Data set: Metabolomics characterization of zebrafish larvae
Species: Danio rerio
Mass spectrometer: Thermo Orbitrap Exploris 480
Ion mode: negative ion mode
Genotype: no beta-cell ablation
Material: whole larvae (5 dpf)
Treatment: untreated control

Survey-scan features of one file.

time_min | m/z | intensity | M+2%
2.22 | 375.052 | 7.1e5 | -
2.22 | 325.202 | 7.1e5 | -
2.23 | 329.047 | 2.8e6 | 7
2.23 | 153.473 | 1.5e6 | -
2.23 | 311.223 | 8.5e5 | -
2.24 | 255.233 | 1.8e7 | -
2.24 | 294.138 | 1.2e6 | -
2.25 | 374.245 | 3.5e6 | 3
2.25 | 417.250 | 2.3e6 | 3
2.25 | 343.170 | 1.6e6 | -
2.25 | 298.239 | 1.0e6 | -
2.25 | 171.139 | 1.0e6 | -
2.25 | 545.279 | 8.0e5 | -
2.25 | 271.228 | 8.0e5 | -
2.25 | 241.181 | 7.6e5 | -
2.25 | 555.272 | 7.3e5 | -
2.26 | 420.250 | 1.2e6 | 7
2.28 | 313.112 | 3.1e6 | 5
2.28 | 313.079 | 9.4e5 | 12
2.28 | 247.044 | 8.7e5 | -
2.29 | 531.299 | 8.3e7 | 5
2.29 | 256.236 | 2.9e6 | -
2.29 | 239.060 | 1.9e6 | -
2.29 | 534.299 | 1.1e6 | -
2.29 | 283.192 | 8.6e5 | -
2.29 | 437.241 | 8.3e5 | -
2.30 | 197.118 | 1.2e6 | -
2.31 | 161.914 | 8.0e5 | -
2.32 | 283.109 | 8.0e5 | -
2.32 | 239.092 | 7.7e5 | -
2.33 | 878.497 | 8.2e6 | -
2.33 | 281.249 | 6.2e6 | -
2.33 | 117.046 | 6.0e6 | -
2.33 | 491.207 | 1.1e6 | 6
2.33 | 757.614 | 7.4e5 | -
2.33 | 254.049 | 7.2e5 | -
2.34 | 209.155 | 7.6e5 | -
2.35 | 253.145 | 1.6e6 | -
2.37 | 206.082 | 2.1e6 | -
2.37 | 129.056 | 2.1e6 | -
2.37 | 249.023 | 1.5e6 | 8
2.37 | 222.081 | 1.3e6 | 6
2.37 | 389.218 | 6.6e5 | -
2.38 | 381.192 | 4.5e6 | 4
2.38 | 93.009 | 1.2e6 | -
2.38 | 213.150 | 7.6e5 | -
2.39 | 880.510 | 2.6e6 | -
2.39 | 143.108 | 1.6e6 | -
2.40 | 219.031 | 2.3e6 | 3
2.40 | 233.046 | 1.5e6 | -
2.41 | 93.009 | 1.2e6 | -
2.41 | 209.554 | 8.1e5 | -
2.41 | 223.028 | 7.5e5 | -
2.42 | 299.096 | 1.9e6 | 6
2.42 | 242.049 | 1.6e6 | 4
2.42 | 151.040 | 1.2e6 | -
2.42 | 294.138 | 6.6e5 | -
2.46 | 228.034 | 8.2e6 | 4
2.46 | 118.049 | 7.8e5 | -
2.46 | 227.092 | 6.9e5 | -
2.48 | 266.107 | 1.3e6 | -
2.48 | 311.071 | 6.6e5 | -
2.49 | 134.895 | 1.4e6 | -
2.49 | 183.066 | 1.1e6 | -
2.49 | 214.029 | 7.1e5 | 7
2.49 | 152.033 | 6.8e5 | -
2.50 | 151.033 | 1.0e8 | 5
2.50 | 117.046 | 3.3e7 | -
2.50 | 197.039 | 2.2e6 | 6
2.50 | 194.039 | 1.6e6 | 7
2.50 | 187.010 | 8.2e5 | 45
2.51 | 806.497 | 3.9e6 | 18
2.51 | 93.009 | 1.5e6 | -
2.51 | 832.513 | 1.4e6 | -
2.51 | 290.107 | 6.7e5 | -
2.55 | 300.996 | 5.8e6 | 8
2.55 | 257.006 | 9.4e5 | -
2.57 | 881.518 | 6.4e6 | -
2.57 | 208.065 | 5.7e6 | 4
2.57 | 855.502 | 3.3e6 | -
2.57 | 264.091 | 1.4e6 | 6
2.57 | 361.187 | 1.2e6 | -
2.57 | 115.040 | 1.2e6 | -
2.57 | 118.049 | 1.1e6 | -
2.57 | 171.103 | 7.6e5 | -
2.58 | 285.080 | 2.6e6 | 5
2.58 | 206.049 | 6.7e5 | 5
2.61 | 93.009 | 1.2e6 | -
2.63 | 857.516 | 1.2e6 | -
2.63 | 547.295 | 1.1e6 | 7
2.63 | 179.035 | 6.9e5 | -
2.63 | 288.929 | 6.7e5 | -
2.64 | 85.004 | 8.5e5 | -
2.64 | 379.015 | 8.2e5 | -
2.66 | 883.533 | 9.6e6 | -
2.66 | 347.171 | 1.3e6 | -
2.67 | 216.063 | 2.8e6 | -
2.67 | 230.078 | 2.1e6 | -
2.67 | 189.004 | 1.5e6 | -
2.68 | 213.063 | 4.4e6 | -
2.68 | 93.009 | 1.6e6 | -
2.69 | 268.930 | 7.6e5 | 101
2.70 | 242.176 | 4.3e6 | -
2.70 | 271.065 | 3.3e6 | 5
2.70 | 80.917 | 3.3e6 | -
2.70 | 78.919 | 2.8e6 | -
2.70 | 169.850 | 1.6e6 | -
2.70 | 196.000 | 1.4e6 | -
2.70 | 222.765 | 1.2e6 | -
2.70 | 180.842 | 1.2e6 | -
2.70 | 167.852 | 1.1e6 | -
2.70 | 117.046 | 1.0e6 | -
2.70 | 224.763 | 8.2e5 | -
2.71 | 178.844 | 9.7e5 | -
2.71 | 243.160 | 8.7e5 | -
2.73 | 329.190 | 2.9e6 | 4
2.73 | 181.000 | 1.6e6 | -
2.75 | 121.030 | 6.8e6 | -
2.75 | 195.539 | 1.6e6 | -
2.76 | 194.049 | 8.8e5 | -
2.77 | 283.264 | 1.1e7 | 2
2.77 | 834.529 | 7.1e6 | 18
2.77 | 231.124 | 2.0e6 | -
2.77 | 326.270 | 7.3e5 | -
2.77 | 261.007 | 7.0e5 | -
2.78 | 228.160 | 8.2e5 | -
2.79 | 258.044 | 3.2e6 | 5
2.79 | 244.029 | 1.3e6 | -
2.81 | 93.009 | 1.7e6 | -
2.81 | 333.156 | 1.0e6 | -
2.82 | 285.055 | 2.6e7 | 4
2.82 | 243.045 | 2.4e6 | 5
2.82 | 229.058 | 1.4e6 | -
2.82 | 186.052 | 6.8e5 | -
2.83 | 397.187 | 3.3e6 | 4
2.83 | 258.102 | 3.0e6 | -
2.83 | 232.058 | 1.3e6 | -
2.83 | 188.531 | 1.3e6 | -
2.83 | 315.175 | 9.7e5 | -
2.83 | 517.211 | 8.0e5 | -
2.84 | 131.071 | 1.6e6 | -
2.84 | 238.092 | 1.1e6 | -
2.84 | 185.082 | 7.0e5 | -
2.85 | 460.155 | 2.4e6 | 3
2.85 | 214.145 | 7.3e5 | -
2.85 | 288.055 | 7.1e5 | -
2.86 | 251.094 | 3.7e6 | -
2.86 | 305.161 | 3.2e6 | 2
2.86 | 530.789 | 1.3e6 | -
2.86 | 503.196 | 1.2e6 | -
2.86 | 278.061 | 1.0e6 | -
2.86 | 530.288 | 9.2e5 | -
2.86 | 141.019 | 8.7e5 | -
2.86 | 359.092 | 7.1e5 | -
2.87 | 284.944 | 6.6e5 | -
2.88 | 185.009 | 4.8e6 | 1
2.88 | 178.066 | 1.4e6 | -
2.88 | 552.273 | 1.1e6 | -
2.90 | 609.331 | 7.4e6 | 9
2.90 | 358.017 | 5.9e6 | 10
2.90 | 617.273 | 5.6e6 | -
2.90 | 524.278 | 2.9e6 | 7
2.90 | 612.330 | 2.6e6 | 11
2.90 | 244.086 | 2.0e6 | -
2.90 | 619.288 | 1.9e6 | 12
2.90 | 626.346 | 1.6e6 | 12
2.90 | 343.072 | 1.6e6 | -
2.90 | 93.009 | 1.5e6 | -
2.90 | 583.315 | 1.4e6 | 10
2.90 | 237.079 | 1.1e6 | -
2.90 | 301.159 | 1.1e6 | 5
2.90 | 496.268 | 1.1e6 | 54
2.90 | 85.004 | 1.1e6 | -
2.90 | 561.331 | 1.0e6 | -
2.90 | 524.300 | 8.0e5 | -
2.90 | 266.103 | 7.7e5 | -
2.90 | 537.331 | 7.6e5 | -
2.90 | 188.083 | 7.6e5 | -
2.90 | 568.268 | 7.4e5 | 16
2.91 | 331.072 | 1.5e6 | -
2.91 | 218.068 | 1.3e6 | -
2.91 | 287.143 | 8.5e5 | -
2.93 | 481.246 | 7.1e5 | -
2.94 | 178.051 | 1.9e7 | -
2.94 | 885.547 | 2.5e6 | 17
2.94 | 369.130 | 2.1e6 | 3
2.94 | 372.130 | 8.2e5 | -
2.95 | 116.929 | 8.1e5 | -
2.97 | 332.045 | 6.6e5 | 6
3.02 | 85.004 | 9.2e5 | -
3.08 | 116.929 | 9.2e5 | -
3.15 | 90.019 | 9.6e5 | -
3.26 | 299.008 | 1.1e6 | -
3.27 | 94.981 | 2.2e6 | -
3.27 | 170.997 | 9.1e5 | 5
3.29 | 85.004 | 9.5e5 | -
3.32 | 93.009 | 1.4e6 | -
3.39 | 136.040 | 1.1e6 | -
3.39 | 116.929 | 8.1e5 | -
3.42 | 85.004 | 8.5e5 | -
3.44 | 117.056 | 7.0e5 | -
3.45 | 217.035 | 1.8e6 | -
3.51 | 93.009 | 1.2e6 | -
3.54 | 94.981 | 7.9e5 | -
3.61 | 602.302 | 1.4e6 | 28
3.62 | 136.892 | 1.0e6 | -
3.64 | 238.996 | 3.6e6 | 31
3.64 | 253.012 | 3.1e6 | 33
3.64 | 134.895 | 3.0e6 | -
3.64 | 271.023 | 1.7e6 | 37
3.64 | 99.009 | 7.9e5 | -
3.65 | 254.991 | 8.0e5 | -
3.66 | 362.101 | 1.0e6 | -
3.71 | 556.318 | 3.0e6 | -
3.71 | 436.283 | 9.6e5 | 4
3.71 | 554.302 | 7.4e5 | -
3.77 | 558.334 | 2.7e6 | 36
3.77 | 93.009 | 1.0e6 | -
3.78 | 256.061 | 1.2e6 | -
3.78 | 537.331 | 7.6e5 | -
3.83 | 530.302 | 9.6e6 | 34
3.85 | 85.004 | 7.4e5 | -
3.87 | 218.068 | 1.3e6 | -
3.88 | 181.051 | 2.2e6 | -
3.92 | 93.009 | 8.3e5 | -
3.93 | 480.309 | 7.0e6 | 4
3.93 | 886.515 | 1.1e6 | 44
3.93 | 478.294 | 8.6e5 | -
3.93 | 85.004 | 7.7e5 | -
3.93 | 808.492 | 6.9e5 | -
3.95 | 99.009 | 7.6e5 | -
3.96 | 93.009 | 9.2e5 | -
3.97 | 252.088 | 1.3e7 | 1
3.97 | 222.077 | 1.2e7 | 1
3.97 | 220.084 | 7.8e6 | 2
3.97 | 340.104 | 6.0e6 | 3
3.97 | 452.278 | 2.6e6 | -
3.97 | 203.020 | 1.9e6 | -
3.97 | 293.078 | 1.8e6 | -
3.97 | 292.069 | 1.7e6 | -
3.97 | 288.064 | 1.4e6 | 34
3.97 | 175.025 | 9.9e5 | 9
3.97 | 376.080 | 9.3e5 | -
3.97 | 124.991 | 8.1e5 | -
4.00 | 117.028 | 1.4e6 | -
4.02 | 93.009 | 1.4e6 | -
4.02 | 241.119 | 1.3e6 | -
4.06 | 166.103 | 6.8e5 | -
4.37 | 834.508 | 1.8e6 | 16
4.38 | 85.004 | 1.2e6 | -
4.39 | 330.061 | 8.4e5 | -
4.40 | 270.040 | 6.6e5 | -
4.42 | 234.063 | 2.4e7 | 1
4.46 | 589.176 | 1.2e6 | 7
4.47 | 294.084 | 4.8e7 | 1
4.47 | 529.155 | 9.8e5 | -
4.47 | 160.935 | 8.5e5 | -
4.49 | 93.009 | 1.6e6 | -
4.54 | 293.078 | 1.2e6 | -
4.54 | 99.009 | 7.6e5 | -
4.58 | 226.996 | 7.6e6 | -
4.58 | 228.993 | 2.5e6 | -
4.65 | 110.976 | 9.0e5 | -
4.66 | 85.004 | 9.1e5 | -
4.68 | 80.965 | 8.1e5 | -
4.73 | 93.009 | 1.4e6 | -
4.74 | 85.004 | 8.8e5 | -
4.75 | 99.009 | 8.9e5 | -
4.81 | 173.009 | 9.5e5 | -
4.81 | 99.009 | 8.5e5 | -
4.88 | 151.071 | 4.1e6 | -
4.89 | 280.105 | 8.2e5 | -
4.96 | 85.004 | 8.6e5 | -
5.00 | 243.171 | 9.1e5 | -
5.02 | 131.035 | 1.4e6 | -
5.13 | 85.004 | 9.1e5 | -
5.13 | 144.049 | 6.7e5 | -
5.27 | 144.036 | 4.3e6 | -
5.29 | 85.005 | 6.7e5 | -
5.30 | 135.031 | 7.5e6 | -
5.36 | 79.030 | 7.1e5 | -
5.37 | 294.084 | 1.3e7 | -
5.41 | 93.009 | 1.3e6 | -
5.41 | 92.034 | 8.4e5 | -
5.43 | 234.063 | 1.2e7 | -
5.43 | 103.040 | 6.2e6 | -
5.43 | 531.170 | 1.2e6 | -
5.43 | 85.004 | 1.1e6 | -
5.47 | 93.009 | 1.3e6 | -
5.53 | 92.034 | 2.0e6 | -
5.54 | 89.024 | 1.2e7 | -
5.55 | 235.067 | 1.2e6 | -
5.55 | 474.168 | 7.0e5 | -
5.58 | 821.545 | 1.1e6 | -
5.59 | 473.165 | 3.5e6 | -
5.60 | 92.034 | 2.1e6 | -
5.60 | 93.009 | 1.2e6 | -
5.63 | 237.076 | 9.3e5 | -
5.64 | 236.079 | 6.9e7 | -
5.64 | 189.040 | 7.5e5 | 10
5.66 | 399.128 | 7.3e5 | -
5.74 | 162.042 | 7.3e6 | -
5.78 | 173.047 | 6.6e5 | -
5.83 | 160.031 | 3.1e6 | -
5.83 | 151.026 | 2.9e6 | 1
5.83 | 186.052 | 8.6e5 | -
5.84 | 85.004 | 9.9e5 | -
5.87 | 187.098 | 4.9e6 | -
5.87 | 183.016 | 2.5e6 | -
5.91 | 93.009 | 1.7e6 | -
6.00 | 157.037 | 3.3e6 | -
6.00 | 848.564 | 6.7e5 | -
6.04 | 847.560 | 1.3e6 | -
6.08 | 85.004 | 8.6e5 | -
6.14 | 850.560 | 7.4e5 | -
6.14 | 229.156 | 6.6e5 | -
6.14 | 762.508 | 6.5e5 | -
6.16 | 294.084 | 3.4e6 | 1
6.18 | 502.157 | 1.4e6 | 6
6.18 | 85.004 | 9.4e5 | -
6.19 | 254.080 | 1.4e6 | 33
6.20 | 218.103 | 4.4e7 | 1
6.20 | 228.131 | 1.2e7 | -
6.20 | 437.214 | 2.2e6 | 5
6.20 | 227.127 | 2.0e6 | -
6.20 | 173.082 | 1.8e6 | -
6.20 | 447.241 | 1.2e6 | -
6.23 | 346.089 | 2.2e7 | 3
6.23 | 160.062 | 1.6e6 | -
6.23 | 132.012 | 1.4e6 | 7
6.24 | 343.064 | 1.3e6 | -
6.24 | 234.019 | 1.2e6 | -
6.24 | 88.004 | 8.5e5 | -
6.24 | 260.023 | 8.5e5 | -
6.24 | 369.178 | 8.1e5 | -
6.25 | 182.032 | 3.4e7 | 1
6.25 | 355.162 | 8.1e6 | 2
6.25 | 201.041 | 2.9e6 | -
6.25 | 286.087 | 2.1e6 | 4
6.25 | 317.073 | 6.5e5 | -
6.26 | 139.026 | 2.7e6 | -
6.26 | 146.046 | 1.4e6 | -
6.26 | 179.029 | 7.0e5 | -
6.27 | 173.009 | 6.8e6 | 1
6.27 | 197.032 | 1.2e6 | -
6.27 | 129.019 | 1.2e6 | -
6.27 | 167.021 | 1.1e6 | -
6.28 | 152.060 | 7.6e5 | -
6.29 | 400.115 | 1.3e6 | 3
6.29 | 120.029 | 1.0e6 | -
6.29 | 93.009 | 9.6e5 | -
6.32 | 121.033 | 1.9e7 | -
6.32 | 128.035 | 4.7e6 | -
6.33 | 196.064 | 9.9e5 | -
6.34 | 720.897 | 8.5e5 | -
6.35 | 117.019 | 1.4e6 | -
6.35 | 272.162 | 8.5e5 | -
6.35 | 202.029 | 7.5e5 | -
6.39 | 117.019 | 1.6e6 | -
6.39 | 76.040 | 1.2e6 | -
6.41 | 260.104 | 8.7e5 | -
6.42 | 120.029 | 2.9e6 | -
6.42 | 226.099 | 1.5e6 | -
6.43 | 121.033 | 3.9e7 | -
6.43 | 76.040 | 1.2e6 | -
6.43 | 220.958 | 6.9e5 | -
6.44 | 120.030 | 2.5e6 | -
6.44 | 234.063 | 1.0e6 | -
6.44 | 85.004 | 8.6e5 | -
6.51 | 267.074 | 1.3e6 | -
6.51 | 272.090 | 1.2e6 | -
6.56 | 174.017 | 9.0e5 | -
6.58 | 175.025 | 1.5e7 | 1
6.58 | 150.042 | 7.1e6 | -
6.58 | 226.996 | 3.0e6 | 35
6.58 | 208.986 | 1.2e6 | 33
6.58 | 313.060 | 6.8e5 | -
6.62 | 502.157 | 6.7e5 | 6
6.63 | 93.009 | 7.7e5 | -
6.68 | 178.037 | 3.1e6 | -
6.69 | 203.083 | 1.5e7 | 1
6.69 | 182.032 | 3.9e6 | -
6.70 | 145.963 | 2.5e6 | -
6.70 | 192.053 | 8.6e5 | -
6.71 | 236.079 | 1.1e7 | 1
6.73 | 164.072 | 2.9e7 | -
6.73 | 201.041 | 9.4e5 | -
6.75 | 180.053 | 1.7e6 | -
6.79 | 85.004 | 1.2e6 | -
6.81 | 130.087 | 1.7e7 | -
6.81 | 131.091 | 1.0e6 | -
6.81 | 101.024 | 6.9e5 | -
6.82 | 145.014 | 2.4e6 | -
6.82 | 150.031 | 1.0e6 | -
6.87 | 165.005 | 8.8e6 | 3
6.87 | 166.013 | 8.8e5 | -
6.88 | 167.021 | 3.3e7 | 1
6.89 | 335.049 | 7.8e6 | 2
6.89 | 256.094 | 1.2e6 | -
6.90 | 287.101 | 1.3e6 | -
